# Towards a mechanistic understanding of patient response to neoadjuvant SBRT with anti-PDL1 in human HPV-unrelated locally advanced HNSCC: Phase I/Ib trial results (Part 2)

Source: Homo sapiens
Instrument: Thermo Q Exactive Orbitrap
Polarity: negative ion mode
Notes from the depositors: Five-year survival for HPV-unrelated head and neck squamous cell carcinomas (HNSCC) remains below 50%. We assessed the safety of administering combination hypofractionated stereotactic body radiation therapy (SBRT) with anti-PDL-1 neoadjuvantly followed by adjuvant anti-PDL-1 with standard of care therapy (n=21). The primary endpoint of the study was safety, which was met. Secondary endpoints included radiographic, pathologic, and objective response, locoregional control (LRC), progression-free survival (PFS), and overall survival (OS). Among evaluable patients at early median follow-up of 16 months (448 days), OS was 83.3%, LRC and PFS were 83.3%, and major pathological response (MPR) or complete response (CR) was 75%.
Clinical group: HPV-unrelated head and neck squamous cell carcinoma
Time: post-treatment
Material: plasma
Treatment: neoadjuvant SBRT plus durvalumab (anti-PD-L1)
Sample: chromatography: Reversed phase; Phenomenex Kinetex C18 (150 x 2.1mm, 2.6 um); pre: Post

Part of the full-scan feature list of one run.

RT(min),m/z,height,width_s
3.89,217.071,9.7e3,5
3.89,156.004,9.0e3,8
3.89,158.892,1.8e5,8
3.89,78.958,1.6e5,13
3.89,138.889,4.9e4,12
3.89,196.894,4.4e4,9
3.89,143.914,3.2e4,9
3.89,118.898,2.0e4,11
3.89,349.005,1.6e4,15
3.89,176.935,1.5e4,13
3.89,299.958,1.3e4,6
3.89,84.020,1.2e4,5
3.90,95.979,8.6e4,26
3.90,111.007,6.2e4,12
3.90,173.008,2.6e4,12
3.90,312.855,1.9e4,7
3.90,80.010,1.6e4,9
3.90,98.965,1.6e4,9
3.90,94.970,8.7e3,3
3.91,346.993,5.8e4,24
3.91,174.946,3.7e4,33
3.91,309.856,1.5e4,8
3.91,311.856,9.8e3,4
3.91,178.883,9.3e3,4
3.91,246.939,7.8e3,2
3.91,310.855,1.7e4,8
3.91,306.857,1.7e4,8
3.91,290.945,1.6e4,10
3.91,294.993,1.4e4,6
3.91,256.846,1.0e4,10
3.93,176.894,1.0e4,12
3.93,145.013,8.0e3,4
3.93,153.029,7.6e3,2
3.94,272.883,8.0e4,15
3.94,200.949,2.5e4,10
3.94,214.859,2.4e4,11
3.94,674.182,1.0e4,3
3.94,177.040,9.0e3,3
3.94,248.973,6.3e3,2
3.95,632.172,1.8e4,8
3.95,308.855,9.3e3,5
3.95,314.857,7.8e3,4
3.96,136.897,3.3e4,4
3.96,273.883,1.8e4,15
3.96,292.837,1.2e4,5
3.96,161.889,8.2e3,7
3.96,294.831,1.4e5,6
3.96,217.853,5.4e4,10
3.96,184.954,2.4e4,8
3.96,161.912,1.5e4,9
3.96,342.798,1.1e4,7
3.96,234.819,1.1e4,5
3.96,202.928,1.0e4,5
3.96,134.054,7.0e3,5
3.97,244.939,3.8e4,8
3.97,156.959,1.9e4,8
3.97,336.795,1.2e4,6
3.98,218.852,1.3e4,9
3.98,116.042,9.4e3,7
3.99,337.796,2.2e4,10
3.99,83.012,7.4e3,8
4.00,158.892,1.8e5,4
4.00,340.796,2.9e4,8
4.00,99.007,2.8e4,34
4.00,338.795,2.4e4,10
4.00,334.797,1.9e4,9
4.00,146.054,1.6e4,17
4.00,505.988,1.6e4,16
4.00,339.796,1.4e4,8
4.00,96.983,1.4e4,26
4.00,232.979,1.3e4,29
4.00,365.003,1.3e4,11
4.00,208.934,1.2e4,12
4.00,138.895,1.1e4,9
4.00,264.952,1.1e4,8
4.00,123.007,1.0e4,11
4.00,125.023,1.0e4,7
4.00,149.071,9.6e3,14
4.00,130.050,9.3e3,5
4.00,172.141,7.2e3,3
4.01,96.976,4.6e4,26
4.01,175.071,2.4e4,19
4.01,237.089,8.6e3,9
4.03,169.051,1.4e4,24
4.03,149.082,8.4e3,6
4.04,89.013,8.8e4,22
4.04,192.910,6.6e4,16
4.04,182.988,5.7e4,19
4.04,115.029,3.2e4,22
4.04,207.105,1.9e4,20
4.04,103.029,1.2e4,27
4.04,131.060,1.0e4,14
4.04,97.028,9.7e3,7
4.04,170.046,9.6e3,4
4.04,158.054,9.5e3,6
4.04,128.070,8.6e3,6
4.04,169.122,8.5e3,4
4.04,353.010,8.5e3,6
4.04,122.974,8.5e3,6
4.04,197.082,8.3e3,6
4.04,104.024,6.3e4,16
4.04,291.083,3.2e4,15
4.04,107.037,3.1e4,15
4.04,426.022,2.5e4,30
4.04,108.044,2.1e4,25
4.04,115.989,1.8e4,24
4.04,174.886,1.7e4,18
4.04,143.035,1.6e4,22
4.04,124.058,1.5e4,23
4.04,129.018,1.4e4,18
4.04,219.088,1.3e4,22
4.04,155.035,1.3e4,14
4.04,207.088,1.2e4,14
4.04,172.070,1.1e4,8
4.04,112.003,1.1e4,6
4.04,165.066,1.1e4,12
4.04,184.874,1.1e4,7
4.04,243.100,1.0e4,5
4.04,134.059,1.0e4,11
4.04,125.071,9.9e3,7
4.04,176.057,9.5e3,8
4.05,122.071,1.3e4,21
4.06,215.093,1.0e4,4
4.06,216.013,9.9e3,4
4.06,161.035,9.3e3,4
4.06,196.868,8.4e3,4
4.07,156.964,1.0e4,8
4.08,176.082,1.7e4,16
4.08,246.981,1.6e4,7
4.08,210.078,1.6e4,13
4.08,99.005,1.8e5,12
4.08,131.035,1.1e5,16
4.08,100.984,8.3e4,22
4.08,116.971,4.6e4,9
4.08,142.019,4.2e4,10
4.08,156.920,3.8e4,15
4.08,74.960,3.7e4,15
4.08,204.970,3.6e4,8
4.08,181.008,3.5e4,8
4.08,232.965,3.5e4,6
4.08,92.927,2.7e4,19
4.08,369.983,2.7e4,11
4.08,254.961,2.4e4,16
4.08,228.931,2.1e4,6
4.08,220.913,2.0e4,9
4.08,94.924,1.8e4,16
4.08,76.957,1.7e4,12
4.08,204.088,1.6e4,14
4.08,228.088,1.5e4,17
4.08,164.977,1.3e4,13
4.08,166.956,1.3e4,5
4.08,151.069,1.2e4,15
4.08,128.979,1.2e4,10
4.08,140.001,1.0e4,11
4.08,144.974,9.4e3,8
4.08,196.072,7.4e3,4
4.08,223.019,7.3e3,2
4.08,178.979,6.6e3,2
4.09,118.950,1.7e4,12
4.09,118.968,1.5e4,12
4.09,209.004,1.2e4,8
4.09,142.995,7.5e3,4
4.10,244.874,7.9e3,4
4.11,188.938,2.4e4,6
4.11,163.061,1.4e5,14
4.11,134.972,1.3e5,13
4.11,176.983,1.0e5,13
4.11,152.977,8.1e4,8
4.11,175.062,7.2e4,16
4.11,162.066,7.2e4,17
4.11,149.046,6.6e4,16
4.11,166.993,5.8e4,9
4.11,189.077,5.8e4,12
4.11,162.959,5.0e4,7
4.11,218.949,4.6e4,8
4.11,190.954,4.2e4,7
4.11,111.055,3.9e4,25
4.11,213.001,3.2e4,12
4.11,138.909,3.1e4,18
4.11,202.073,3.0e4,13
4.11,194.988,2.4e4,8
4.11,180.925,2.2e4,7
4.11,216.088,2.2e4,14
4.11,174.066,2.2e4,16
4.11,180.077,2.2e4,12
4.11,85.039,2.0e4,23
4.11,156.954,2.0e4,9
4.11,131.043,1.8e4,12
4.11,135.038,1.8e4,14
4.11,160.062,1.8e4,13
4.11,210.925,1.8e4,19
4.11,198.965,1.8e4,10
4.11,158.035,1.7e4,16
4.11,194.939,1.7e4,18
4.11,188.057,1.7e4,8
4.11,152.082,1.5e4,19
4.11,177.041,1.3e4,23
4.11,217.072,1.3e4,11
4.11,203.056,1.3e4,17
4.11,178.962,1.3e4,13
4.11,200.057,1.2e4,9
4.11,139.061,1.2e4,14
4.11,160.070,9.7e3,9
4.11,164.963,9.2e3,11
4.11,118.028,9.1e3,5
4.11,178.072,8.9e3,5
4.11,262.976,8.2e3,2
4.11,213.077,7.4e3,2
4.12,166.061,5.2e4,20
4.12,160.050,4.4e4,18
4.12,178.902,1.9e4,10
4.12,168.077,1.6e4,14
4.12,129.044,1.4e4,23
4.12,123.066,1.3e4,16
4.12,162.077,1.2e4,14
4.12,199.062,1.1e4,8
4.13,214.073,1.8e4,14
4.13,178.972,1.7e4,22
4.13,163.967,1.1e4,9
4.13,183.102,7.8e3,23
4.13,206.897,1.9e4,9
4.13,153.066,1.6e4,19
4.13,160.934,9.7e3,4
4.13,368.985,9.6e3,6
4.13,208.920,8.6e3,9
4.13,351.012,6.4e3,3
4.14,140.985,1.5e5,31
4.14,133.039,6.7e4,15
4.14,102.955,6.0e4,12
4.14,146.035,4.8e4,19
4.14,178.061,4.7e4,15
4.14,110.043,4.1e4,23
4.14,164.956,3.4e4,12
4.14,184.949,2.9e4,8
4.14,193.072,2.9e4,13
4.14,144.922,2.5e4,21
4.14,128.958,2.5e4,9
4.14,113.988,2.4e4,9
4.14,157.061,2.2e4,35
4.14,176.046,1.9e4,12
4.14,119.043,1.6e4,20
4.14,180.972,1.6e4,7
4.14,238.833,1.6e4,8
4.14,136.897,1.5e4,6
4.14,149.054,1.4e4,18
4.14,150.961,1.4e4,14
4.14,184.915,1.3e4,10
4.14,172.051,1.3e4,16
4.14,181.072,1.3e4,11
4.14,218.068,1.1e4,6
4.14,126.066,1.1e4,12
4.14,190.887,8.6e3,22
4.14,141.984,7.7e3,21
4.15,121.039,1.1e5,19
4.15,94.028,5.2e4,20
4.15,135.055,5.1e4,22
4.15,151.050,4.3e4,21
4.15,179.056,3.3e4,12
4.15,231.937,2.8e4,16
4.15,152.938,2.7e4,19
4.15,151.061,2.3e4,13
4.15,104.952,2.1e4,12
4.15,147.055,1.8e4,20
4.15,190.061,1.4e4,17
4.15,154.927,1.4e4,21
4.15,122.966,1.4e4,11
4.15,92.013,1.1e4,16
4.15,154.935,1.1e4,11
4.15,142.061,1.0e4,13
4.15,99.055,1.0e4,14
4.15,83.012,8.9e3,13
4.15,153.041,8.5e3,18
4.15,232.083,1.0e4,7
4.16,117.003,1.7e4,28
4.16,157.011,1.2e4,12
4.16,167.056,1.2e4,15
4.16,162.019,9.8e3,11
4.16,220.083,9.2e3,9
4.16,184.072,7.3e3,13
4.17,171.076,1.1e4,21
4.17,145.097,1.0e4,12
4.17,155.946,7.3e3,15
4.18,191.056,2.5e4,15
4.18,240.945,2.3e4,11
4.18,122.974,8.2e3,16
4.18,126.038,8.2e3,6
4.18,174.040,7.7e3,5
4.18,165.055,7.7e3,6
4.18,112.050,1.5e4,13
4.21,93.021,7.3e3,7
4.21,139.039,5.6e3,5
4.22,130.956,6.4e3,2
4.22,170.081,5.8e3,3
4.23,196.072,1.1e4,7
4.23,151.025,6.4e3,3
4.23,199.062,6.3e3,2
4.23,138.055,5.9e3,3
4.26,221.067,6.4e3,13
4.27,131.044,8.0e3,10
4.27,217.853,5.1e3,3
4.28,344.998,7.5e3,10
4.28,188.057,6.6e3,8
4.28,256.865,6.3e3,10
4.28,110.974,6.1e3,7
4.28,130.956,6.1e3,8
4.28,434.724,5.2e3,4
4.29,193.023,6.6e3,8
4.29,365.003,6.5e3,3
4.29,164.963,6.1e3,3
4.29,93.021,5.8e3,3
4.29,122.043,5.1e3,4
4.30,209.067,6.5e3,33
4.30,189.041,5.8e3,10
4.31,152.885,8.9e3,23
4.31,123.007,7.6e3,20
4.31,190.928,7.6e3,18
4.31,161.099,7.1e3,3
4.31,118.028,6.3e3,5
4.31,127.995,5.2e3,4
4.32,132.922,4.1e4,46
4.32,96.976,3.1e4,3
4.32,92.013,5.8e3,7
4.32,157.024,5.2e3,4
4.32,218.963,6.7e3,12
4.34,144.044,6.2e3,7
4.36,131.035,2.3e4,4
4.36,106.003,6.1e3,6
4.36,120.895,5.9e3,14
4.36,159.938,5.5e3,7
4.36,219.088,5.3e3,3
4.36,180.859,8.8e3,17
4.36,196.894,6.9e3,19
4.36,166.025,5.6e3,10
4.37,190.061,6.0e3,3
4.38,145.014,8.3e3,6
4.38,232.978,5.6e3,12
4.40,131.045,1.1e4,9
4.40,186.077,5.9e3,3
4.40,131.035,2.1e4,8
4.41,124.002,4.5e3,4
4.42,93.000,5.2e3,8
4.43,203.056,6.2e3,23
4.43,133.059,4.9e3,8
4.43,93.021,4.7e3,5
4.43,122.043,4.5e3,5
4.44,96.976,2.4e4,10
4.44,92.963,8.7e3,20
4.44,110.974,8.3e3,16
4.44,145.061,7.1e3,23
4.44,173.056,6.4e3,19
4.44,172.105,5.9e3,3
4.44,181.072,5.8e3,7
4.44,150.001,5.2e3,5
4.44,178.962,5.2e3,8
4.44,76.011,5.0e3,5
4.44,338.988,5.0e3,5
4.44,161.082,5.0e3,3
4.44,184.915,4.9e3,6
4.45,104.010,6.5e3,19
4.45,126.935,6.0e3,3
4.45,143.007,5.0e3,5
4.45,157.024,4.9e3,9
4.45,131.045,1.1e4,2
4.45,130.094,5.4e3,17
4.46,198.953,1.3e4,19
4.46,217.853,5.8e3,8
4.48,153.091,5.6e3,4
4.48,92.013,4.5e3,3
4.49,201.904,8.8e3,7
4.49,145.024,5.6e3,4
4.49,106.048,4.2e3,7
4.50,144.044,6.0e3,6
4.50,118.941,5.5e3,6
4.50,344.998,5.5e3,18
4.50,105.029,5.2e3,12
4.50,176.935,4.7e3,6
4.50,218.963,5.3e3,4
4.50,93.000,4.9e3,9
4.50,136.990,4.4e3,5
4.51,96.976,2.2e4,9
4.51,142.061,5.8e3,6
4.51,194.988,5.5e3,4
4.51,110.969,5.0e3,4
4.51,196.072,5.0e3,9
4.51,162.019,4.8e3,8
4.51,167.070,4.4e3,10
4.52,110.071,5.9e3,4
4.52,114.042,5.9e3,4
4.52,102.063,5.8e3,11
4.52,198.905,5.2e3,4
4.52,158.071,5.0e3,8
4.53,172.061,4.5e3,3
4.54,190.061,4.2e3,3
4.55,102.001,4.7e3,4
4.55,166.025,4.4e3,4
4.55,167.020,3.7e3,4
4.55,75.027,6.8e3,14
4.55,129.988,5.8e3,8
4.55,163.966,5.6e3,7
4.55,219.175,3.6e3,4
